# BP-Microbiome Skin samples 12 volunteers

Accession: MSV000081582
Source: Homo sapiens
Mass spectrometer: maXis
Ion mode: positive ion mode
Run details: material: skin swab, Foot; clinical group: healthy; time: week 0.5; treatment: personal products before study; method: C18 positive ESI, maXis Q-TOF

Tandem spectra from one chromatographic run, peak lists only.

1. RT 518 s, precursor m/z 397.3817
<mass_to_charge>397.381 360.811 296.299 275.274 254.154 253.226 237.002 203.192 184.887 177.163 175.147 151.155 150.130 149.131 147.119 133.099 115.966 91.055</mass_to_charge>
<rel_int>93.3 48.9 78.9 53.3 64.4 62.2 90.0 61.1 100.0 61.1 70.0 68.9 52.2 55.6 76.7 73.3 54.4 74.4</rel_int>

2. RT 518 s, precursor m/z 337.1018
<mass_to_charge>312.779 276.866 208.919</mass_to_charge>
<rel_int>42.0 45.7 100.0</rel_int>

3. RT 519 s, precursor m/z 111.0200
<mass_to_charge>111.023 109.019 107.011 106.024 99.064 98.957 98.018 97.009 96.882 89.003 88.002</mass_to_charge>
<rel_int>66.2 85.7 100.0 76.6 45.5 63.6 72.7 57.1 19.5 75.3 71.4</rel_int>

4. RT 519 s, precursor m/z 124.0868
<mass_to_charge>124.085 124.033 123.965 123.093 123.046</mass_to_charge>
<rel_int>100.0 9.4 21.7 11.8 9.9</rel_int>

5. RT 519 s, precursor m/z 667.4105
<mass_to_charge>665.482 665.437 663.682 622.421 621.418 602.432 600.426 599.425 575.504 550.646 290.977 236.246 228.203 227.180 203.107 123.081 117.026 104.991</mass_to_charge>
<rel_int>27.7 27.2 36.9 33.3 25.1 25.1 46.7 100.0 27.7 25.6 28.7 28.2 28.2 26.1 28.2 30.8 39.0 37.4</rel_int>

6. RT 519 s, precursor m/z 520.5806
<mass_to_charge>520.576 518.562 518.421 483.410 404.287 381.319 362.069 289.196 280.300 270.312 231.098 226.874 219.150 217.136 203.175 139.891 123.041 90.972</mass_to_charge>
<rel_int>100.0 21.3 24.9 46.8 34.3 27.2 29.0 31.4 28.4 20.1 26.6 33.1 30.2 24.3 32.0 25.4 29.6 26.6</rel_int>

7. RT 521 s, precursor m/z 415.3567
<mass_to_charge>415.358 413.399 413.268 397.420 396.419 381.342 327.273 301.138 245.841 211.143 187.113 175.110 153.124 131.028 109.102 95.084</mass_to_charge>
<rel_int>55.9 40.8 100.0 72.0 44.1 75.3 34.4 45.1 59.1 38.7 54.8 54.8 38.7 71.0 55.9 50.5</rel_int>

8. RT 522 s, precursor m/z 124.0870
<mass_to_charge>124.087 124.035 123.962</mass_to_charge>
<rel_int>100.0 48.9 21.5</rel_int>

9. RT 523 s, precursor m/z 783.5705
<mass_to_charge>428.024 415.282 414.435 414.377 414.265 413.340 413.266 395.299 394.300 393.297 392.947 371.298 343.012 302.143 301.136 254.912 189.015 171.004</mass_to_charge>
<rel_int>4.0 3.6 4.6 3.1 21.0 3.8 53.5 9.8 31.5 100.0 3.4 3.3 3.4 4.5 5.7 3.6 3.2 3.5</rel_int>

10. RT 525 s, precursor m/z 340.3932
<mass_to_charge>340.392 302.862 280.266 234.899 226.954 216.918 191.181 81.080 81.067</mass_to_charge>
<rel_int>100.0 23.8 15.9 13.5 13.5 19.8 22.2 9.5 24.2</rel_int>

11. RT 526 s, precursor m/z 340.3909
<mass_to_charge>340.392 282.811 255.277 252.875 245.186 242.065 241.898 221.155 191.946 117.961</mass_to_charge>
<rel_int>100.0 12.3 11.3 17.6 11.6 17.6 15.8 15.1 4.9 17.2</rel_int>

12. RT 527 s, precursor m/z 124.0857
<mass_to_charge>124.087 124.035 123.965 123.105 123.090</mass_to_charge>
<rel_int>100.0 10.4 10.4 15.9 10.4</rel_int>

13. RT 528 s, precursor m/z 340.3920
<mass_to_charge>340.390 338.700 338.347 308.302 308.277 300.088 295.936 242.830 227.905 216.923 171.129 163.905 125.100 125.076</mass_to_charge>
<rel_int>100.0 10.8 28.8 13.2 32.4 20.4 15.6 16.8 19.6 10.4 19.2 13.2 18.0 18.0</rel_int>

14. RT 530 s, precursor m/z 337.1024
<mass_to_charge>337.102 335.247 291.252 289.862 288.895 269.875 247.164 222.117 208.101 196.905 184.895 151.094 138.907 90.977</mass_to_charge>
<rel_int>100.0 21.8 36.3 41.9 25.0 33.9 40.3 32.3 28.2 29.8 35.5 29.0 40.3 31.4</rel_int>

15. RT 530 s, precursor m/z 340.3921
<mass_to_charge>340.394 338.827 338.334 338.118 316.902 315.040 284.284 275.749 256.161 216.927 125.027</mass_to_charge>
<rel_int>100.0 15.2 13.7 10.3 17.1 9.5 18.2 26.2 12.9 23.2 4.6</rel_int>

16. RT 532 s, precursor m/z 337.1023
<mass_to_charge>337.103 247.980 242.938 242.848 202.102 197.916 190.894 184.857 168.038</mass_to_charge>
<rel_int>100.0 40.7 50.9 99.1 26.9 45.4 41.7 63.9 37.0</rel_int>

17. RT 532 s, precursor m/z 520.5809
<mass_to_charge>520.580 518.366 476.672 433.756 432.746 299.300 296.329 284.938 261.153 252.869 226.949 219.927 190.909 170.968 162.911 161.963 95.012 80.945</mass_to_charge>
<rel_int>100.0 19.7 19.4 25.3 16.6 19.4 34.5 17.2 27.8 18.3 19.4 17.6 18.0 32.7 19.0 16.6 20.8 22.5</rel_int>

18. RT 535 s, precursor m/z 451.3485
<mass_to_charge>449.754 407.314 406.360 405.361 382.768 347.289 341.174 337.293 316.764 313.165 284.810 280.883 250.265 244.839 226.952 216.919 195.121 191.027</mass_to_charge>
<rel_int>82.3 50.6 72.2 58.3 63.3 68.4 62.0 60.7 68.4 64.6 72.2 63.3 100.0 69.6 68.4 69.6 94.9 89.9</rel_int>

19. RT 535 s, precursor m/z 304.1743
<mass_to_charge>298.922 294.184 293.179 291.683 285.174 279.905 261.894 235.208 210.880 201.126 175.110 173.130 173.111 141.984 118.970 113.058 111.115 90.973</mass_to_charge>
<rel_int>45.0 39.7 36.6 34.4 40.5 33.6 41.2 40.5 38.9 32.1 30.5 40.5 48.1 47.3 51.9 37.4 100.0 35.9</rel_int>

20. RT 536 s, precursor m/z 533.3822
<mass_to_charge>533.385 531.589 531.373 530.368 527.422 485.217 385.269 371.783 360.780 352.809 314.268 281.279 276.158 275.139 262.252 239.243 228.885 191.093</mass_to_charge>
<rel_int>100.0 33.2 33.7 41.8 28.3 25.0 27.7 45.1 29.3 28.8 22.8 26.1 27.7 28.3 23.4 32.6 27.7 31.0</rel_int>

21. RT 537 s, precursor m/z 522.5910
<mass_to_charge>522.596 520.586 505.359 465.887 465.685 463.753 299.344 294.323 288.848 284.811 268.879 251.962 231.052 221.075 208.915 184.892 164.101 132.990</mass_to_charge>
<rel_int>100.0 97.9 27.4 37.4 29.5 28.4 29.0 32.1 25.8 24.7 29.0 35.3 29.5 31.6 25.3 34.7 34.2 46.9</rel_int>

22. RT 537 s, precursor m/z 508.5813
<mass_to_charge>508.574 506.562 506.481 490.798 484.726 482.715 454.781 402.741 381.319 342.953 320.796 270.316 268.847 260.914 243.850 208.884 199.067 81.028</mass_to_charge>
<rel_int>100.0 38.9 27.8 29.4 27.8 31.1 27.8 40.0 31.1 33.3 28.9 31.1 27.8 31.7 28.3 26.7 49.4 27.2</rel_int>

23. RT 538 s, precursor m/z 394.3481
<mass_to_charge>394.350 377.288 355.806 348.902 331.179 328.317 322.258 310.158 305.811 260.888 252.875 250.161 226.953 223.081 184.892 136.179 134.111 90.977</mass_to_charge>
<rel_int>100.0 29.2 24.2 31.5 28.1 37.6 26.4 22.5 25.3 21.4 39.9 21.9 51.1 28.1 26.4 25.3 37.1 33.7</rel_int>

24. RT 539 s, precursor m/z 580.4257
<mass_to_charge>572.411 571.964 369.783 322.328 298.732 272.201 243.219 241.193 231.192 214.155 186.222 175.131 174.151 173.184 173.152 118.093 101.094 81.072</mass_to_charge>
<rel_int>23.5 19.6 19.6 19.6 20.6 22.5 22.9 22.2 45.4 47.1 19.9 25.5 21.2 22.9 100.0 23.2 19.3 20.3</rel_int>

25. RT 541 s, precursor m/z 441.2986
<mass_to_charge>422.081 391.703 353.189 346.815 332.824 325.133 319.235 315.145 290.207 289.071 284.823 265.892 251.083 216.921 184.889 181.949 173.156 80.953</mass_to_charge>
<rel_int>81.7 58.4 80.0 78.4 78.4 75.0 65.0 85.0 73.3 83.4 75.0 68.3 61.7 66.7 100.0 65.0 98.3 66.7</rel_int>

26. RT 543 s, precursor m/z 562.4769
<mass_to_charge>562.482 559.515 548.602 426.737 396.754 329.928 328.903 306.742 298.728 284.810 283.209 263.169 240.899 200.860 184.886 173.161 171.126 90.974</mass_to_charge>
<rel_int>100.0 28.1 21.0 21.4 22.9 20.2 21.4 24.0 19.8 21.0 19.8 24.7 21.7 21.4 23.2 20.2 20.2 38.2</rel_int>

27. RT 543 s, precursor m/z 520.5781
<mass_to_charge>520.580 518.569 504.472 446.139 351.252 298.337 297.335 290.837 284.804 280.256 270.243 261.157 233.172 226.950 190.897 164.893 158.966 126.941</mass_to_charge>
<rel_int>100.0 35.5 16.3 20.0 12.6 14.5 12.4 12.1 15.8 26.6 24.2 15.3 22.6 13.4 14.0 15.3 15.8 12.6</rel_int>

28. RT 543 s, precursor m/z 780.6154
<mass_to_charge>778.483 733.595 640.189 621.412 617.498 540.724 452.387 395.180 308.255 284.267 279.212 218.946 216.915 195.151 173.150 157.119 117.094 115.111</mass_to_charge>
<rel_int>78.7 74.7 98.7 100.0 74.7 93.3 74.7 70.7 80.0 74.7 100.0 92.0 85.4 78.7 81.3 81.3 72.0 78.7</rel_int>

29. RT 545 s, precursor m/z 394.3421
<mass_to_charge>394.346 377.322 349.890 349.225 343.958 323.271 322.318 322.252 251.177 249.915 226.947 224.934 216.924 216.181 167.870 158.964 122.924 85.100</mass_to_charge>
<rel_int>100.0 35.0 35.0 35.8 36.6 43.1 39.0 68.3 33.3 35.8 57.7 31.7 37.4 33.3 48.0 42.3 39.8 43.9</rel_int>

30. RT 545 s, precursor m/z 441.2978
<mass_to_charge>441.303 439.334 424.404 390.704 389.707 370.251 365.394 333.259 326.906 315.148 300.904 291.211 284.822 280.084 264.096 233.078 206.906 156.045</mass_to_charge>
<rel_int>100.0 26.6 25.0 45.7 32.1 31.0 25.0 25.5 25.0 25.0 25.5 34.8 23.9 24.5 26.1 22.3 33.2 24.5</rel_int>

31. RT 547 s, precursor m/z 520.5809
<mass_to_charge>520.584 518.593 516.602 475.154 349.857 340.839 297.329 294.320 267.262 254.138 218.923 214.140 208.945 190.917 186.890 184.890 181.947 162.903</mass_to_charge>
<rel_int>100.0 21.7 18.5 21.3 17.7 20.1 20.5 22.4 20.9 28.7 18.5 28.3 22.0 24.4 18.1 22.0 22.8 19.7</rel_int>

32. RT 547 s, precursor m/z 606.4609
<mass_to_charge>603.557 603.388 395.378 354.348 348.273 308.225 299.730 298.736 269.723 241.206 233.175 214.152 203.172 175.163 173.151 159.115 115.110 76.074</mass_to_charge>
<rel_int>93.9 53.5 50.9 52.6 56.1 56.1 55.2 62.1 54.3 52.6 51.7 61.2 50.9 50.9 75.9 52.6 100.0 63.8</rel_int>

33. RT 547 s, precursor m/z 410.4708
<mass_to_charge>410.468 391.351 376.825 359.810 353.798 324.775 301.291 289.017 276.869 270.316 269.976 231.200 226.958 216.916 184.890 174.156 90.979 83.086</mass_to_charge>
<rel_int>100.0 38.6 25.1 25.8 22.7 36.2 33.7 27.0 36.8 22.1 29.4 36.8 29.4 28.8 30.7 25.8 29.4 25.8</rel_int>

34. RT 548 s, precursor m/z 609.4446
<mass_to_charge>433.296 340.359 328.260 307.746 282.276 269.711 252.174 243.173 233.178 214.157 206.966 186.124 185.135 175.127 173.153 168.041 117.090 115.113</mass_to_charge>
<rel_int>23.1 25.1 23.9 26.3 50.2 25.5 24.3 24.3 25.5 45.0 23.5 27.5 29.9 25.5 37.1 25.1 41.8 100.0</rel_int>

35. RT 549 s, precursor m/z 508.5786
<mass_to_charge>508.577 506.463 505.815 463.798 435.388 414.794 334.810 327.820 313.816 268.293 257.317 256.299 252.161 184.882 183.067 142.939 101.056 80.951</mass_to_charge>
<rel_int>100.0 19.1 21.7 26.1 18.7 22.4 19.7 17.7 21.4 26.4 21.1 18.1 18.1 21.4 20.7 19.1 18.4 32.4</rel_int>

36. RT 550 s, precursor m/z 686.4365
<mass_to_charge>686.435 684.871 514.699 498.287 445.460 424.306 410.276 352.842 308.811 302.818 290.821 285.825 255.232 233.117 205.109 191.142 168.915 118.084</mass_to_charge>
<rel_int>100.0 16.2 15.4 14.1 15.4 15.1 14.9 13.8 18.6 15.7 13.5 14.3 14.3 26.0 17.2 15.4 14.1 14.6</rel_int>

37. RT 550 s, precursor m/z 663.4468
<mass_to_charge>663.449 656.790 607.398 603.546 594.747 564.383 551.374 496.264 495.259 446.744 441.283 439.205 383.130 331.907 327.077 271.019 177.110 133.098</mass_to_charge>
<rel_int>100.0 36.6 33.2 38.9 33.2 38.3 42.8 37.1 87.5 34.3 33.2 48.0 53.1 38.3 53.1 33.7 38.3 34.3</rel_int>

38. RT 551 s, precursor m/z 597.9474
<mass_to_charge>580.665 411.373 348.264 298.729 278.804 265.005 243.183 233.179 214.150 177.968 173.157 168.039 162.903 118.091 115.113 107.085 101.088 101.068</mass_to_charge>
<rel_int>42.2 35.4 33.5 35.4 35.4 36.6 47.2 43.5 57.1 33.5 64.0 59.0 39.7 42.8 100.0 42.2 33.5 37.3</rel_int>

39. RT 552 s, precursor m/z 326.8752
<mass_to_charge>310.192 310.007 293.178 281.903 264.904 262.892 261.891 260.959 258.888 256.880 255.121 251.905 229.975 200.855 184.884 159.077 101.092 90.974</mass_to_charge>
<rel_int>31.2 24.8 23.9 43.1 46.8 36.7 69.7 52.3 36.7 31.2 49.5 38.5 23.9 30.3 48.6 40.4 44.0 100.0</rel_int>

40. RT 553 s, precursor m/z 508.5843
<mass_to_charge>508.577 506.453 505.399 489.804 414.782 371.162 358.751 315.050 311.289 301.163 298.366 281.022 258.275 254.281 211.128 201.125 190.904 142.937</mass_to_charge>
<rel_int>100.0 12.4 12.4 19.7 10.9 10.7 12.9 10.7 11.4 10.9 14.2 11.8 12.9 13.7 10.7 10.7 12.4 10.9</rel_int>

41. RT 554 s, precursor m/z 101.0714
<mass_to_charge>101.073</mass_to_charge>
<rel_int>100.0</rel_int>

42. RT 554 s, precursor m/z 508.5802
<mass_to_charge>508.584 506.557 506.451 447.385 430.472 375.962 340.822 299.352 298.343 274.856 271.321 242.294 230.823 226.887 215.785 200.000 190.940 161.133</mass_to_charge>
<rel_int>100.0 32.3 29.8 30.3 28.3 32.8 31.8 31.8 28.3 33.8 27.3 34.8 24.7 26.3 24.2 27.3 26.3 26.3</rel_int>

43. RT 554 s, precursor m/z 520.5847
<mass_to_charge>520.580 518.551 454.858 422.716 418.403 408.885 352.813 317.859 298.350 298.297 297.329 284.825 270.316 268.300 235.129 190.898 101.075 97.060</mass_to_charge>
<rel_int>100.0 11.7 11.3 12.5 11.0 10.2 14.1 10.8 11.0 12.8 11.5 10.4 31.0 12.3 11.3 10.8 14.9 12.1</rel_int>

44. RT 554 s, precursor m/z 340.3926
<mass_to_charge>340.396 338.039 294.327 241.154 196.875 190.904 185.970 184.895 163.997 133.975 125.032 102.094</mass_to_charge>
<rel_int>100.0 6.6 17.2 20.7 22.3 8.6 13.3 16.0 2.3 19.5 18.4 28.5</rel_int>

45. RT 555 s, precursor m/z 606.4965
<mass_to_charge>601.439 597.968 595.991 487.325 390.863 313.666 308.250 282.281 261.210 243.174 232.184 209.089 208.919 190.903 184.982 183.116 173.155 82.945</mass_to_charge>
<rel_int>75.4 76.7 74.0 76.7 75.4 75.4 72.6 100.0 80.8 86.3 76.7 74.0 75.4 97.3 84.9 84.9 72.6 83.6</rel_int>

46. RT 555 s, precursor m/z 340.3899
<mass_to_charge>333.242 301.140 261.207 253.882 241.000 173.994 85.068</mass_to_charge>
<rel_int>51.8 61.2 38.8 43.5 47.1 74.1 100.0</rel_int>

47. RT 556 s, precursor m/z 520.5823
<mass_to_charge>520.585 518.566 517.395 453.765 312.751 298.338 268.311 263.161 261.114 253.249 226.953 216.937 206.881 190.898 188.901 184.894 164.948 90.972</mass_to_charge>
<rel_int>100.0 32.6 18.5 25.0 17.7 33.7 18.5 17.4 16.7 19.9 22.8 16.3 15.9 18.1 21.4 24.6 16.7 21.4</rel_int>

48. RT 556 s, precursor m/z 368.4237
<mass_to_charge>368.424 354.854 329.254 321.859 320.853 301.208 300.860 298.859 284.821 253.882 244.844 203.209 190.895 184.887 173.070 161.130 97.103 89.063</mass_to_charge>
<rel_int>100.0 7.1 8.1 9.4 7.1 7.1 9.4 9.2 7.8 8.4 8.9 10.0 9.7 29.8 9.2 7.3 9.7 12.0</rel_int>

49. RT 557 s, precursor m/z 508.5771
<mass_to_charge>508.585 506.571 506.457 490.469 426.804 352.818 346.799 345.787 319.907 292.801 284.808 282.316 262.257 234.936 177.982 177.110 174.947 168.913</mass_to_charge>
<rel_int>100.0 28.7 17.6 20.8 21.7 19.4 14.7 15.5 15.2 20.5 15.5 19.4 29.9 18.8 14.4 13.8 17.3 18.8</rel_int>

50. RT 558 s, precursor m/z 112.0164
<mass_to_charge>89.001 83.070</mass_to_charge>
<rel_int>83.6 100.0</rel_int>

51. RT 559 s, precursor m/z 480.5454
<mass_to_charge>436.377 431.945 414.953 360.785 342.788 314.885 297.813 295.088 284.825 283.167 270.309 269.301 256.301 255.945 198.230 184.884 90.979 80.946</mass_to_charge>
<rel_int>67.8 78.0 93.3 79.7 76.3 67.8 96.6 89.9 67.8 98.3 89.9 89.9 81.3 88.1 100.0 84.7 93.3 86.4</rel_int>

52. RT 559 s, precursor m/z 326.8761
<mass_to_charge>325.230 284.936 284.091 265.951 261.904 242.839 173.093 158.964 148.094 123.112 90.977</mass_to_charge>
<rel_int>18.5 10.5 48.1 22.8 24.1 24.1 27.8 100.0 8.6 17.9 67.9</rel_int>

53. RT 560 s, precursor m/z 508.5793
<mass_to_charge>508.581 506.568 491.420 489.809 371.350 284.320 283.203 270.309 256.288 216.922 208.913 185.886 168.921 161.130 158.987 142.943 107.963 107.073</mass_to_charge>
<rel_int>100.0 22.9 15.5 17.8 14.9 36.1 22.6 20.3 18.6 15.5 14.6 18.9 15.5 15.8 18.3 21.8 15.5 20.3</rel_int>

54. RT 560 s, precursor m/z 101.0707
<mass_to_charge>101.072 95.581</mass_to_charge>
<rel_int>100.0 63.4</rel_int>

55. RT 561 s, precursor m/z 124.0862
<mass_to_charge>124.111 124.086 124.033 123.971 123.094</mass_to_charge>
<rel_int>13.8 100.0 15.1 13.5 14.9</rel_int>

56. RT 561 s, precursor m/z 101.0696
<mass_to_charge>101.088 101.068 100.087 100.074</mass_to_charge>
<rel_int>55.0 100.0 41.7 36.7</rel_int>

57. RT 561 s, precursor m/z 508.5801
<mass_to_charge>508.576 506.298 489.830 487.804 469.399 442.870 376.906 312.279 298.350 270.313 256.297 236.224 222.894 216.924 190.895 184.908 175.956 84.022</mass_to_charge>
<rel_int>100.0 11.8 11.0 14.5 12.3 11.8 16.2 11.8 14.5 30.9 10.7 11.6 11.0 10.5 12.5 13.8 14.5 12.7</rel_int>

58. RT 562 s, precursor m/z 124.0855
<mass_to_charge>124.086 124.038 123.964 123.087</mass_to_charge>
<rel_int>100.0 10.1 15.7 10.1</rel_int>

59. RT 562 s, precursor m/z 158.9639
<mass_to_charge>135.973 90.978</mass_to_charge>
<rel_int>25.9 100.0</rel_int>

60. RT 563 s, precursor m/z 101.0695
<mass_to_charge>101.071 89.005</mass_to_charge>
<rel_int>100.0 55.9</rel_int>

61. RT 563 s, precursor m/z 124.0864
<mass_to_charge>124.086 124.035 123.889 123.097</mass_to_charge>
<rel_int>100.0 11.7 8.2 13.3</rel_int>

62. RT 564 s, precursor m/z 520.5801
<mass_to_charge>520.578 518.561 405.046 359.075 309.842 308.832 306.934 298.330 297.898 270.310 237.993 236.144 226.991 209.911 205.089 182.878 171.999 168.038</mass_to_charge>
<rel_int>100.0 24.7 15.2 14.1 14.1 13.9 12.5 16.0 14.1 26.6 14.1 15.8 18.8 13.3 12.2 13.6 12.5 12.8</rel_int>

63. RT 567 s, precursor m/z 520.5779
<mass_to_charge>520.579 518.565 518.438 353.055 352.914 349.170 296.311 270.313 268.955 265.173 226.954 216.920 208.910 199.003 185.077 184.885 158.961 80.947</mass_to_charge>
<rel_int>100.0 21.3 10.5 11.2 10.5 16.3 13.0 17.2 13.4 11.4 13.0 22.1 12.5 12.3 12.3 10.5 11.0 13.6</rel_int>

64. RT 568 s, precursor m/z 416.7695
<mass_to_charge>415.175 414.422 414.284 354.753 328.771 313.841 310.883 286.811 278.891 261.081 247.980 226.952 216.027 190.901 185.886 184.895 108.965 80.946</mass_to_charge>
<rel_int>24.1 40.2 38.4 33.0 42.8 54.4 32.2 39.3 14.3 46.4 26.8 25.9 48.2 37.5 40.2 100.0 50.0 85.7</rel_int>

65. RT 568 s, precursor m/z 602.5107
<mass_to_charge>602.508 600.589 600.438 599.450 558.787 550.813 487.233 471.271 422.723 352.793 316.891 308.832 284.821 281.259 234.081 233.030 226.950 117.052</mass_to_charge>
<rel_int>95.0 42.1 41.3 38.0 38.0 42.1 40.5 38.8 47.9 51.2 39.7 39.7 100.0 51.2 52.9 38.0 71.9 37.2</rel_int>

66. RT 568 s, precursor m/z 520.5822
<mass_to_charge>520.581 518.444 476.681 381.314 314.853 310.813 296.873 291.826 284.825 242.842 226.951 218.923 216.925 207.863 184.893 176.975 168.918 151.021</mass_to_charge>
<rel_int>100.0 24.7 12.9 11.3 14.3 12.9 12.5 12.7 11.8 13.4 26.1 12.5 12.9 11.1 26.6 12.7 19.6 11.1</rel_int>

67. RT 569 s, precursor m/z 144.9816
<mass_to_charge>144.985 122.968 121.964 109.928 105.951 104.046 103.956</mass_to_charge>
<rel_int>66.0 8.4 100.0 31.2 16.0 26.8 51.6</rel_int>

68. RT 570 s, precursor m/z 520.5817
<mass_to_charge>520.578 518.458 457.087 384.907 381.327 340.781 320.861 306.204 294.313 281.900 270.307 226.952 223.025 202.252 200.965 192.911 190.904 179.068</mass_to_charge>
<rel_int>100.0 14.5 8.8 9.1 9.9 8.0 7.8 8.4 9.4 7.8 12.8 16.6 8.4 8.1 10.1 8.0 10.6 8.3</rel_int>

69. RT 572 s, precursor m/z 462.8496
<mass_to_charge>459.861 439.855 421.353 416.780 414.847 400.816 388.130 294.944 270.322 261.074 242.294 227.956 226.949 206.898 180.911 158.966 97.062 90.974</mass_to_charge>
<rel_int>70.6 77.9 64.7 61.8 63.2 73.5 67.6 100.0 77.9 76.5 66.2 95.6 95.6 88.2 73.5 69.1 70.6 69.1</rel_int>

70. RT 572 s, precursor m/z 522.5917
<mass_to_charge>522.597 520.653 520.580 471.521 460.936 381.329 375.214 327.841 295.330 270.318 239.160 226.953 190.902 188.977 177.915 168.030 162.022 158.969</mass_to_charge>
<rel_int>100.0 11.4 70.7 11.2 10.3 26.5 13.3 9.3 9.5 17.7 9.5 10.1 17.0 10.5 10.5 9.7 11.4 10.1</rel_int>

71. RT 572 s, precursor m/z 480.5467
<mass_to_charge>480.546 435.366 344.874 342.764 337.113 324.900 298.344 284.727 278.900 269.307 257.304 243.940 242.284 239.154 196.986 193.995 192.905 177.046</mass_to_charge>
<rel_int>100.0 17.2 19.5 15.9 19.5 19.2 15.6 21.2 19.2 16.9 16.2 21.9 15.9 21.5 17.6 15.6 20.5 15.9</rel_int>

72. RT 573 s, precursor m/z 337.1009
<mass_to_charge>337.105 319.285 279.133 272.825 253.137 242.842 167.922 158.972 77.001</mass_to_charge>
<rel_int>72.5 100.0 39.5 44.0 32.1 41.3 52.3 53.2 42.2</rel_int>

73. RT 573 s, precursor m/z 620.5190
<mass_to_charge>620.525 599.532 411.094 406.848 395.364 368.871 350.006 301.722 284.807 283.263 276.875 272.202 250.856 240.894 216.921 191.904 117.088 107.963</mass_to_charge>
<rel_int>100.0 20.3 18.6 18.2 17.9 18.2 25.4 21.0 24.4 19.9 17.9 23.7 18.6 21.0 45.4 18.6 17.5 17.9</rel_int>

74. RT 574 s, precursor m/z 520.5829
<mass_to_charge>520.580 504.477 409.959 394.826 298.857 298.343 295.314 271.316 250.976 226.949 216.927 208.911 191.900 190.898 184.886 172.145 120.990 80.947</mass_to_charge>
<rel_int>100.0 17.8 18.8 17.4 20.1 24.2 17.4 19.5 19.8 21.5 18.5 27.9 18.8 18.5 17.8 18.1 23.8 18.5</rel_int>
